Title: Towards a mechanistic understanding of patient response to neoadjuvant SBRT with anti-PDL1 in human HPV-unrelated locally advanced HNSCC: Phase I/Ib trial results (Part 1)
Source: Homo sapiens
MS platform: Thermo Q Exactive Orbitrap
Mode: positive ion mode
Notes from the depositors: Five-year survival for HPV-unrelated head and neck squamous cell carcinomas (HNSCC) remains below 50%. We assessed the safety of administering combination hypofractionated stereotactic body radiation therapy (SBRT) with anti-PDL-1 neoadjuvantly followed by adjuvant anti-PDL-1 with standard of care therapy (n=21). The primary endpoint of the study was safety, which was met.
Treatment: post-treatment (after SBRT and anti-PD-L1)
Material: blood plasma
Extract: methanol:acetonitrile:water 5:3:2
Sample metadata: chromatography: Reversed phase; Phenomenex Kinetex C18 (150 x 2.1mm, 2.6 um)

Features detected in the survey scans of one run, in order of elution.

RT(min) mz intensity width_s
0.83 168.077 1.1e5 28
0.83 682.909 6.4e4 5
0.83 189.039 6.3e4 6
0.84 177.028 1.6e5 5
0.84 171.029 1.6e5 5
0.84 648.028 6.8e4 4
0.84 213.068 6.1e4 5
0.84 120.066 5.5e4 8
0.84 632.008 4.8e4 4
0.84 211.169 4.3e4 3
0.85 391.987 1.2e5 4
0.85 165.039 5.7e4 4
0.85 256.042 3.3e5 6
0.85 188.055 3.1e5 4
0.85 180.029 2.0e5 5
0.85 216.050 1.7e5 4
0.85 410.022 1.4e5 8
0.85 441.978 1.4e5 7
0.85 436.983 1.4e5 5
0.85 519.138 1.2e5 17
0.85 208.366 1.0e5 2
0.85 211.775 1.0e5 2
0.85 874.936 8.6e4 3
0.86 87.008 3.3e5 5
0.86 786.141 2.5e5 3
0.86 211.058 2.4e5 5
0.86 631.006 2.4e5 6
0.86 152.034 2.0e5 4
0.86 125.107 1.9e5 2
0.86 594.114 1.6e5 4
0.86 328.983 1.1e5 11
0.86 599.056 9.8e4 7
0.86 807.061 9.7e4 5
0.86 207.050 8.2e4 5
0.86 404.034 7.9e4 3
0.86 451.988 5.6e4 7
0.86 198.040 1.1e5 5
0.86 293.097 1.1e5 5
0.86 233.138 9.1e4 35
0.86 520.984 6.3e4 5
0.86 859.971 6.1e4 5
0.86 115.003 5.2e4 3
0.86 197.117 5.1e4 3
0.86 385.061 4.2e4 1
0.86 235.133 4.1e4 3
0.86 424.011 3.9e4 1
0.86 112.087 3.5e4 3
0.86 190.107 3.0e4 3
0.87 482.154 5.3e4 30
0.87 170.045 5.0e4 3
0.87 308.522 1.1e5 3
0.87 232.521 8.4e4 4
0.87 469.999 6.1e4 6
0.87 227.164 5.1e4 6
0.87 633.007 4.1e4 4
0.87 200.092 4.1e4 3
0.88 440.980 3.2e5 8
0.88 324.128 1.9e5 8
0.88 442.975 1.4e5 6
0.88 433.978 1.3e5 8
0.88 391.108 1.1e5 14
0.88 127.075 1.0e5 3
0.88 225.043 8.9e4 66
0.88 82.066 4.9e4 15
0.88 600.058 4.7e4 2
0.88 188.092 4.4e4 8
0.88 145.513 4.3e4 4
0.88 225.184 4.0e4 10
0.88 140.034 3.5e4 5
0.88 119.049 5.7e4 6
0.88 374.108 3.8e4 3
0.88 106.050 3.2e4 3
0.89 391.283 4.0e4 3
0.89 133.050 3.8e4 4
0.89 201.148 3.3e4 4
0.90 154.518 4.8e4 2
0.90 152.107 4.4e4 6
0.91 166.026 7.4e4 7
0.92 428.977 1.9e5 7
0.92 298.081 1.4e5 67
0.92 243.986 9.4e4 11
0.92 205.086 7.8e4 61
0.92 333.118 4.8e4 49
0.92 684.201 4.8e4 5
0.92 268.978 4.7e4 4
0.92 346.009 4.6e4 5
0.92 121.101 3.3e4 3
0.92 423.007 3.1e5 11
0.92 131.082 7.0e4 44
0.92 280.162 6.1e4 56
0.92 281.008 5.9e4 11
0.92 216.123 5.5e4 55
0.92 159.102 4.6e4 47
0.92 111.064 3.7e4 1
0.94 215.128 1.4e5 67
0.94 157.020 1.1e5 5
0.94 117.066 6.4e4 65
0.94 156.077 4.7e4 16
0.94 211.169 4.4e4 48
0.95 252.972 1.0e5 8
0.95 329.006 6.8e4 12
0.95 235.003 6.7e4 12
0.95 313.034 6.2e4 8
0.95 460.961 6.0e4 8
0.95 322.949 5.3e4 12
0.95 290.977 5.3e4 4
0.95 147.065 5.0e4 7
0.95 261.009 4.9e4 8
0.95 118.050 3.9e4 5
0.95 115.070 3.8e4 3
0.95 123.092 3.4e4 5
0.95 429.025 1.6e5 7
0.95 181.026 1.3e5 14
0.95 289.980 8.2e4 10
0.95 199.107 4.9e4 34
0.95 240.180 4.8e4 43
0.95 85.040 4.2e4 14
0.95 200.092 4.0e4 3
0.96 262.997 1.5e5 10
0.96 127.075 1.0e5 6
0.96 148.097 7.0e4 12
0.96 112.087 4.5e4 47
0.96 318.013 4.3e4 5
0.96 185.092 4.2e4 16
0.96 260.993 4.1e4 6
0.96 73.029 4.0e4 12
0.96 391.967 3.9e4 4
0.96 115.087 3.8e4 12
0.96 198.992 3.8e4 46
0.96 97.065 3.6e4 7
0.96 95.061 3.3e4 3
0.97 81.034 3.3e4 4
0.97 447.106 2.0e5 4
0.97 272.007 1.6e5 8
0.97 276.986 1.2e5 8
0.97 335.977 1.1e5 9
0.97 745.870 6.4e4 6
0.97 656.225 6.3e4 36
0.97 168.013 5.5e4 9
0.97 179.091 5.0e4 51
0.97 197.117 3.2e4 3
0.98 459.197 1.4e5 4
0.98 173.136 3.6e4 3
0.98 121.040 3.3e4 4
0.99 128.082 3.7e4 23
0.99 140.010 3.6e4 4
0.99 113.096 3.4e4 5
1.00 218.138 1.2e5 8
1.00 262.038 7.4e4 6
1.00 111.064 4.3e4 4
1.00 190.107 4.2e4 12
1.00 110.522 3.5e4 2
1.00 121.101 3.5e4 4
1.00 150.027 3.4e4 4
1.00 109.029 3.2e4 3
1.00 125.043 4.1e4 10
1.00 208.096 3.2e4 3
1.00 80.025 3.1e4 3
1.01 112.051 4.2e4 48
1.02 166.050 3.8e4 10
1.02 434.169 1.8e5 37
1.02 154.050 1.5e5 12
1.02 508.188 1.4e5 26
1.02 195.993 1.4e5 42
1.02 229.155 1.4e5 15
1.02 127.075 1.1e5 6
1.02 324.217 9.1e4 41
1.02 583.207 6.9e4 37
1.02 184.060 6.5e4 10
1.02 226.084 6.4e4 7
1.02 264.180 5.5e4 44
1.02 307.024 4.8e4 7
1.02 183.113 4.3e4 12
1.02 268.978 4.0e4 3
1.02 70.013 3.9e4 4
1.02 159.065 3.9e4 12
1.02 200.092 3.8e4 9
1.02 316.092 3.5e4 7
1.02 89.072 3.2e4 4
1.02 203.091 3.0e4 3
1.03 158.003 2.8e5 42
1.03 140.071 1.1e5 45
1.03 176.013 1.1e5 41
1.03 255.232 1.1e5 68
1.03 153.998 1.0e5 21
1.03 145.035 1.0e5 41
1.03 199.029 7.0e4 35
1.03 151.061 6.4e4 45
1.03 197.153 5.3e4 52
1.03 196.154 4.9e4 40
1.03 182.058 4.1e4 41
1.03 172.206 3.9e4 9
1.03 212.091 3.7e4 6
1.03 161.969 3.5e4 4
1.03 174.076 3.4e4 3
1.03 146.060 3.2e4 4
1.03 539.145 3.1e4 4
1.03 118.065 4.4e4 35
1.03 126.046 3.8e4 7
1.03 109.023 3.7e4 7
1.04 197.117 3.3e4 2
1.05 100.051 6.7e4 55
1.05 447.117 3.2e4 3
1.06 205.107 2.8e4 3
1.07 375.166 4.4e4 11
1.07 391.284 4.2e4 18
1.07 209.153 4.0e4 43
1.07 268.978 3.7e4 2
1.07 150.055 3.6e4 12
1.07 264.090 3.3e4 4
1.07 109.029 2.7e4 5
1.07 103.087 2.6e4 4
1.08 110.072 3.4e4 31
1.08 158.986 3.2e4 4
1.09 229.032 5.2e4 9
1.09 161.044 3.4e4 3
1.09 154.967 3.1e4 4
1.10 127.075 8.3e4 5
1.10 116.053 5.5e4 33
1.10 224.076 4.5e4 9
1.10 76.076 3.3e4 1
1.10 181.993 3.8e4 14
1.10 73.066 3.0e4 8
1.10 102.014 2.7e4 4
1.11 99.513 7.2e4 44
1.11 247.096 2.8e4 3
1.12 70.013 3.6e4 8
1.13 779.855 4.7e4 4
1.13 208.097 2.7e4 3
1.13 148.097 2.4e4 4
1.13 582.207 1.2e5 36
1.13 208.039 6.7e4 42
1.13 152.995 4.1e4 42
1.13 113.096 4.0e4 12
1.13 150.077 4.0e4 17
1.13 224.012 3.7e4 5
1.13 652.732 3.6e4 4
1.13 70.030 3.5e4 8
1.13 111.064 3.3e4 10
1.14 388.135 1.5e5 10
1.14 493.181 1.4e5 12
1.14 322.077 5.0e4 9
1.14 423.048 4.9e4 7
1.14 134.060 3.9e4 3
1.14 162.112 3.7e4 25
1.14 143.082 3.4e4 13
1.14 672.829 3.2e4 5
1.15 228.232 3.4e4 11
1.15 366.058 2.5e5 15
1.15 677.180 4.9e4 4
1.15 197.117 3.7e4 3
1.15 157.988 3.5e4 7
1.15 110.009 3.4e4 6
1.16 386.155 7.9e4 16
1.16 382.021 4.3e4 10
1.16 198.112 3.6e4 4
1.16 126.046 3.6e4 5
1.16 153.033 3.6e4 7
1.16 423.025 3.2e4 3
1.16 205.107 3.0e4 3
1.18 101.080 4.4e4 20
1.18 140.996 3.2e4 2
1.19 120.024 1.4e5 41
1.19 372.066 7.5e4 10
1.19 159.065 3.3e4 10
1.19 182.117 3.3e4 4
1.19 82.538 8.3e4 42
1.19 174.076 3.4e4 21
1.19 94.066 3.1e4 5
1.20 143.040 2.3e5 39
1.20 171.034 9.4e4 39
1.20 156.042 8.1e4 6
1.20 98.072 7.4e4 45
1.20 157.122 7.1e4 55
1.20 126.103 5.5e4 47
1.20 97.992 4.9e4 43
1.20 172.018 4.8e4 37
1.20 235.133 4.3e4 44
1.20 165.091 3.7e4 17
1.20 657.226 3.7e4 20
1.20 171.065 3.4e4 12
1.20 131.049 2.8e4 5
1.21 173.030 5.3e4 41
1.21 75.101 4.3e4 43
1.21 211.133 3.1e4 4
1.23 172.977 1.3e5 44
1.23 115.964 5.7e4 48
1.23 268.978 3.8e4 8
1.23 221.117 3.4e4 8
1.23 193.122 3.1e4 5
1.23 89.072 2.9e4 9
1.24 125.043 3.3e4 10
1.24 129.091 3.2e4 15
1.24 190.979 2.9e4 3
1.25 195.102 2.8e4 3
1.25 84.960 4.8e4 36
1.25 103.087 3.1e4 6
1.25 253.216 3.1e4 3
1.26 167.055 2.9e5 57
1.27 149.045 1.4e5 61
1.27 141.959 3.4e5 43
1.27 143.997 2.9e5 39
1.27 85.077 2.1e5 40
1.27 130.008 1.7e5 40
1.27 172.956 1.7e5 41
1.27 148.018 1.6e5 41
1.27 139.988 1.1e5 45
1.27 209.092 9.8e4 22
1.27 185.983 9.5e4 40
1.27 186.981 7.5e4 43
1.27 180.990 6.9e4 40
1.27 150.014 4.6e4 35
1.27 140.996 4.0e4 5
1.27 203.052 3.8e4 8
1.27 174.034 3.7e4 11
1.27 357.066 3.7e4 2
1.27 174.957 3.6e4 7
1.27 76.077 3.4e4 17
1.27 115.070 3.4e4 27
1.27 157.988 3.0e4 6
1.27 150.077 2.9e4 4
1.27 447.117 2.9e4 6
1.27 167.977 2.8e4 3
1.27 163.112 2.8e4 5
1.28 213.983 4.6e4 35
1.28 181.988 3.5e4 2
1.28 109.029 3.1e4 8
1.28 109.065 2.8e4 6
1.28 81.034 3.5e4 15
1.29 90.526 3.5e5 43
1.29 151.035 2.6e5 40
1.29 184.985 1.6e5 42
1.29 135.003 1.0e5 26
1.29 127.075 9.5e4 21
1.29 178.991 7.0e4 42
1.29 189.043 6.8e4 19
1.29 102.536 5.1e4 41
1.29 141.102 3.0e4 7
1.29 95.050 2.8e4 7
1.30 126.972 6.7e4 44
1.30 141.983 4.8e4 41
1.30 130.159 3.9e4 21
1.30 159.969 3.2e5 42
1.30 79.019 1.0e5 42
1.30 88.024 7.1e4 40
1.30 149.940 5.3e4 36
1.30 157.049 2.8e4 6
1.31 128.019 9.9e4 39
1.31 205.016 4.5e4 17
1.32 80.949 3.0e4 7
1.33 185.092 3.6e4 24
1.34 115.087 4.0e4 16
1.34 70.074 3.1e4 8
1.34 271.074 7.9e4 7
1.34 85.040 3.8e4 29
1.34 152.082 3.6e4 24
1.34 221.117 2.9e4 2
1.35 360.150 1.5e5 43
1.35 337.074 6.8e4 26
1.35 123.117 5.8e4 64
1.35 346.009 5.4e4 43
1.35 245.034 5.2e4 17
1.35 162.007 4.3e4 33
1.35 155.974 4.0e4 40
1.35 305.967 3.4e4 5
1.35 192.065 3.3e4 11
1.35 200.092 3.3e4 4
1.35 162.967 3.1e4 17
1.35 171.065 3.0e4 3
1.35 227.022 2.7e4 2
1.35 183.065 2.7e4 5
1.35 179.107 2.8e4 5
1.37 131.974 1.9e5 43
1.37 161.969 4.3e4 31
1.37 350.029 2.8e4 3
1.37 100.025 2.7e4 4
1.37 230.070 8.0e4 21
1.37 122.019 3.9e4 34
1.37 153.033 3.9e4 22
1.37 156.077 3.7e4 27
1.37 181.988 3.3e4 8
1.37 169.046 2.6e4 3
1.41 106.095 4.6e4 19
1.41 221.060 4.1e4 17
1.41 174.034 3.2e4 8
1.41 539.145 3.0e4 2
1.41 70.013 3.3e4 24
1.41 131.930 2.9e4 6
1.42 105.111 1.1e5 18
1.42 174.953 5.6e4 40
1.42 168.016 3.3e4 11
1.42 116.972 2.6e4 5
1.42 120.066 2.5e4 3
1.43 247.096 2.9e4 7
1.43 205.107 2.6e4 3
1.43 113.024 3.7e4 33
1.43 221.117 3.0e4 3
1.43 168.055 3.0e4 11
1.43 118.032 2.9e4 6
1.43 109.065 2.8e4 5
